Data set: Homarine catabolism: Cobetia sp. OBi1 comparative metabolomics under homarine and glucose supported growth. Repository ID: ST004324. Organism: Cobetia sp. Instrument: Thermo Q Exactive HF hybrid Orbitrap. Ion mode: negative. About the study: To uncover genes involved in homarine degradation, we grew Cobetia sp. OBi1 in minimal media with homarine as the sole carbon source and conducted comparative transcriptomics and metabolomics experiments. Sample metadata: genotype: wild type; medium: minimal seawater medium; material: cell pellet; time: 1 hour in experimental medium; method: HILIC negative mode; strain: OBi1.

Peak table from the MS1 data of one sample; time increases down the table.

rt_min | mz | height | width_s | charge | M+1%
3.61 | 275.097 | 8.7e4 | 21 | - | -
3.61 | 332.884 | 3.1e4 | 26 | - | -
3.63 | 145.051 | 2.4e5 | 7 | - | -
3.63 | 105.045 | 1.9e5 | 10 | - | -
3.63 | 148.051 | 1.8e5 | 17 | - | -
3.63 | 90.009 | 7.5e4 | 6 | - | -
3.63 | 162.078 | 7.0e4 | 11 | - | -
3.63 | 168.066 | 5.8e4 | 18 | - | -
3.64 | 414.876 | 3.5e4 | 33 | - | -
3.66 | 140.009 | 6.9e4 | 20 | - | -
3.66 | 448.059 | 6.0e4 | 5 | - | -
3.66 | 107.037 | 4.2e4 | 15 | - | -
3.66 | 135.055 | 3.8e4 | 13 | - | -
3.66 | 97.028 | 3.2e4 | 9 | - | -
3.66 | 234.932 | 3.2e4 | 39 | - | -
3.68 | 136.051 | 2.1e5 | 13 | - | -
3.68 | 163.062 | 1.6e5 | 18 | - | -
3.68 | 150.066 | 1.4e5 | 12 | - | -
3.68 | 122.035 | 1.3e5 | 13 | - | -
3.68 | 186.078 | 1.2e5 | 10 | - | -
3.68 | 93.008 | 9.6e4 | 10 | - | -
3.68 | 173.083 | 7.2e4 | 11 | - | -
3.68 | 249.098 | 5.5e4 | 37 | - | -
3.68 | 202.073 | 4.7e4 | 11 | - | -
3.68 | 106.980 | 3.9e4 | 15 | - | -
3.68 | 120.019 | 3.8e4 | 11 | - | -
3.68 | 84.027 | 3.8e4 | 20 | - | -
3.68 | 173.046 | 3.8e4 | 16 | - | -
3.68 | 216.089 | 3.5e4 | 15 | - | -
3.68 | 123.019 | 3.1e4 | 14 | - | -
3.69 | 115.039 | 1.9e5 | 42 | - | -
3.69 | 111.008 | 3.4e4 | 13 | - | -
3.71 | 68.013 | 2.0e5 | 13 | - | -
3.71 | 65.997 | 7.9e4 | 14 | - | -
3.71 | 134.071 | 6.4e4 | 14 | - | -
3.71 | 104.024 | 4.5e4 | 12 | - | -
3.71 | 165.077 | 4.5e4 | 12 | - | -
3.71 | 110.043 | 4.2e4 | 11 | - | -
3.73 | 120.056 | 2.9e5 | 14 | - | -
3.73 | 121.051 | 2.3e5 | 15 | - | -
3.73 | 133.051 | 2.1e5 | 10 | - | -
3.73 | 110.035 | 1.9e5 | 14 | - | -
3.73 | 130.040 | 1.9e5 | 10 | - | -
3.73 | 118.040 | 1.7e5 | 10 | - | -
3.73 | 76.987 | 1.7e5 | 6 | - | -
3.73 | 131.035 | 1.7e5 | 6 | - | -
3.73 | 159.067 | 1.5e5 | 9 | - | -
3.73 | 147.067 | 1.5e5 | 9 | - | -
3.73 | 171.067 | 1.4e5 | 10 | - | -
3.73 | 107.024 | 1.2e5 | 15 | - | -
3.73 | 66.009 | 9.8e4 | 12 | - | -
3.73 | 108.056 | 9.7e4 | 10 | - | -
3.73 | 144.056 | 8.1e4 | 13 | - | -
3.73 | 194.076 | 8.1e4 | 35 | - | -
3.73 | 172.062 | 7.7e4 | 14 | - | -
3.73 | 116.024 | 7.3e4 | 7 | - | -
3.73 | 149.046 | 7.0e4 | 15 | - | -
3.73 | 135.067 | 6.6e4 | 15 | - | -
3.73 | 69.008 | 5.9e4 | 10 | - | -
3.73 | 174.078 | 5.2e4 | 15 | - | -
3.73 | 119.024 | 4.4e4 | 13 | - | -
3.73 | 225.089 | 4.1e4 | 14 | - | -
3.73 | 98.035 | 4.1e4 | 8 | - | -
3.73 | 146.035 | 4.0e4 | 15 | - | -
3.73 | 200.094 | 4.0e4 | 10 | - | -
3.73 | 93.045 | 3.7e4 | 12 | - | -
3.73 | 135.030 | 3.6e4 | 14 | - | -
3.73 | 79.029 | 3.0e4 | 9 | - | -
3.74 | 95.984 | 4.0e4 | 14 | - | -
3.76 | 61.003 | 6.4e4 | 20 | - | -
3.76 | 84.019 | 4.6e4 | 12 | - | -
3.78 | 103.998 | 3.0e4 | 39 | - | -
3.79 | 151.062 | 3.1e4 | 12 | - | -
3.81 | 101.023 | 2.4e5 | 44 | - | -
3.83 | 158.045 | 1.9e5 | 36 | - | -
3.83 | 132.012 | 5.4e4 | 31 | - | -
3.83 | 198.954 | 3.5e4 | 55 | - | -
3.83 | 185.082 | 3.4e4 | 13 | - | -
3.84 | 155.045 | 1.3e5 | 39 | - | -
3.86 | 115.020 | 1.8e5 | 18 | - | -
3.86 | 258.921 | 7.0e4 | 25 | - | -
3.86 | 113.031 | 3.7e4 | 18 | - | -
3.86 | 169.069 | 3.1e4 | 9 | - | -
3.88 | 336.899 | 6.7e4 | 105 | - | -
3.90 | 61.115 | 9.8e4 | 14 | - | -
3.91 | 131.070 | 4.0e4 | 74 | - | -
3.93 | 113.023 | 8.3e4 | 107 | - | -
3.93 | 258.081 | 3.2e4 | 12 | - | -
3.95 | 93.020 | 8.6e4 | 15 | - | -
3.95 | 68.024 | 6.5e4 | 9 | - | -
3.95 | 362.999 | 5.8e4 | 30 | - | -
3.95 | 94.962 | 4.3e4 | 165 | - | -
3.95 | 326.188 | 4.2e4 | 7 | - | -
3.95 | 115.014 | 3.1e4 | 37 | - | -
3.95 | 191.029 | 3.1e4 | 40 | - | -
3.95 | 215.033 | 3.0e4 | 7 | - | -
3.95 | 170.027 | 3.0e4 | 10 | - | -
3.96 | 129.018 | 6.4e4 | 20 | - | -
3.98 | 61.115 | 1.4e5 | 11 | - | -
3.98 | 185.003 | 4.8e4 | 11 | - | -
3.98 | 98.966 | 3.7e4 | 44 | - | -
3.98 | 276.932 | 3.2e4 | 31 | - | -
4.00 | 211.277 | 6.1e4 | 10 | - | -
4.00 | 212.877 | 5.1e4 | 10 | - | -
4.00 | 311.902 | 4.1e4 | 15 | - | -
4.00 | 135.035 | 3.3e4 | 28 | - | -
4.01 | 212.019 | 6.9e4 | 12 | - | -
4.01 | 227.080 | 4.5e4 | 29 | - | -
4.01 | 219.106 | 2.9e4 | 19 | - | -
4.03 | 206.046 | 2.9e4 | 15 | - | -
4.05 | 95.984 | 3.6e4 | 9 | - | -
4.05 | 78.972 | 3.1e4 | 9 | - | -
4.06 | 61.009 | 3.6e4 | 19 | - | -
4.06 | 312.172 | 3.3e4 | 32 | - | -
4.08 | 94.997 | 4.0e4 | 14 | - | -
4.08 | 91.980 | 3.1e4 | 8 | - | -
4.10 | 249.977 | 2.4e5 | 432 | - | -
4.10 | 150.066 | 1.7e5 | 6 | - | -
4.10 | 84.019 | 7.4e4 | 23 | - | -
4.10 | 198.078 | 7.0e4 | 7 | - | -
4.10 | 187.062 | 6.9e4 | 6 | - | -
4.10 | 123.067 | 6.0e4 | 8 | - | -
4.10 | 115.014 | 5.8e4 | 5 | - | -
4.10 | 119.060 | 5.4e4 | 8 | - | -
4.10 | 84.027 | 4.6e4 | 7 | - | -
4.10 | 190.037 | 4.5e4 | 13 | - | -
4.10 | 241.217 | 4.4e4 | 40 | - | -
4.10 | 152.046 | 4.3e4 | 12 | - | -
4.10 | 120.030 | 3.8e4 | 16 | - | -
4.11 | 65.997 | 1.1e5 | 20 | - | -
4.13 | 110.035 | 2.6e5 | 6 | - | -
4.13 | 133.051 | 2.6e5 | 7 | - | -
4.13 | 105.045 | 2.6e5 | 6 | - | -
4.13 | 121.051 | 2.5e5 | 7 | - | -
4.13 | 68.013 | 2.5e5 | 6 | - | -
4.13 | 111.055 | 2.4e5 | 6 | - | -
4.13 | 82.029 | 2.4e5 | 7 | - | -
4.13 | 81.045 | 2.3e5 | 6 | - | -
4.13 | 163.062 | 2.3e5 | 8 | - | -
4.13 | 130.040 | 2.2e5 | 7 | - | -
4.13 | 136.051 | 2.2e5 | 5 | - | -
4.13 | 147.067 | 2.1e5 | 5 | - | -
4.13 | 148.051 | 2.1e5 | 7 | - | -
4.13 | 122.035 | 2.0e5 | 5 | - | -
4.13 | 131.035 | 1.9e5 | 8 | - | -
4.13 | 66.009 | 1.9e5 | 6 | - | -
4.13 | 95.024 | 1.8e5 | 7 | - | -
4.13 | 118.040 | 1.8e5 | 5 | - | -
4.13 | 134.035 | 1.7e5 | 6 | - | -
4.13 | 124.051 | 1.7e5 | 6 | - | -
4.13 | 97.040 | 1.6e5 | 7 | - | -
4.13 | 90.009 | 1.4e5 | 8 | - | -
4.13 | 76.003 | 1.3e5 | 6 | - | -
4.13 | 108.056 | 1.2e5 | 9 | - | -
4.13 | 108.019 | 1.2e5 | 10 | - | -
4.13 | 107.024 | 1.2e5 | 11 | - | -
4.13 | 162.066 | 1.1e5 | 7 | - | -
4.13 | 67.029 | 1.0e5 | 7 | - | -
4.13 | 93.008 | 9.9e4 | 6 | - | -
4.13 | 177.077 | 9.8e4 | 11 | - | -
4.13 | 175.062 | 9.8e4 | 10 | - | -
4.13 | 134.071 | 9.3e4 | 11 | - | -
4.13 | 121.040 | 8.7e4 | 7 | - | -
4.13 | 172.062 | 8.4e4 | 5 | - | -
4.13 | 144.056 | 8.4e4 | 5 | - | -
4.13 | 173.083 | 8.1e4 | 15 | - | -
4.13 | 146.071 | 7.9e4 | 7 | - | -
4.13 | 189.078 | 7.7e4 | 8 | - | -
4.13 | 116.024 | 6.9e4 | 6 | - | -
4.13 | 89.013 | 6.1e4 | 8 | - | -
4.13 | 146.035 | 5.4e4 | 12 | - | -
4.13 | 227.076 | 4.7e4 | 9 | - | -
4.13 | 185.083 | 4.4e4 | 8 | - | -
4.13 | 98.035 | 4.0e4 | 12 | - | -
4.13 | 119.024 | 3.8e4 | 12 | - | -
4.15 | 76.987 | 2.7e5 | 6 | - | -
4.15 | 98.024 | 1.9e5 | 304 | - | -
4.15 | 99.019 | 1.8e5 | 7 | - | -
4.15 | 127.050 | 4.6e4 | 13 | - | -
4.15 | 112.039 | 3.8e4 | 29 | - | -
4.15 | 188.905 | 3.7e4 | 17 | - | -
4.16 | 313.931 | 1.8e5 | 29 | 1 | 24
4.18 | 146.097 | 3.0e4 | 21 | - | -
4.20 | 237.950 | 5.3e4 | 34 | - | -
4.22 | 105.045 | 1.5e5 | 4 | - | -
4.22 | 215.837 | 9.9e4 | 16 | - | -
4.22 | 217.836 | 5.7e4 | 18 | - | -
4.22 | 110.024 | 3.4e4 | 100 | - | -
4.23 | 242.052 | 8.5e4 | 34 | - | -
4.23 | 281.099 | 5.3e4 | 21 | - | -
4.23 | 61.978 | 5.0e4 | 16 | - | -
4.23 | 172.007 | 3.1e4 | 64 | - | -
4.25 | 62.984 | 9.5e4 | 23 | - | -
4.25 | 236.953 | 6.2e4 | 24 | - | -
4.25 | 61.004 | 4.9e4 | 27 | - | -
4.25 | 316.739 | 4.2e4 | 11 | - | -
4.25 | 139.975 | 3.2e4 | 19 | - | -
4.26 | 185.154 | 3.3e4 | 6 | - | -
4.28 | 124.983 | 8.5e4 | 13 | - | -
4.30 | 63.991 | 2.2e5 | 19 | - | -
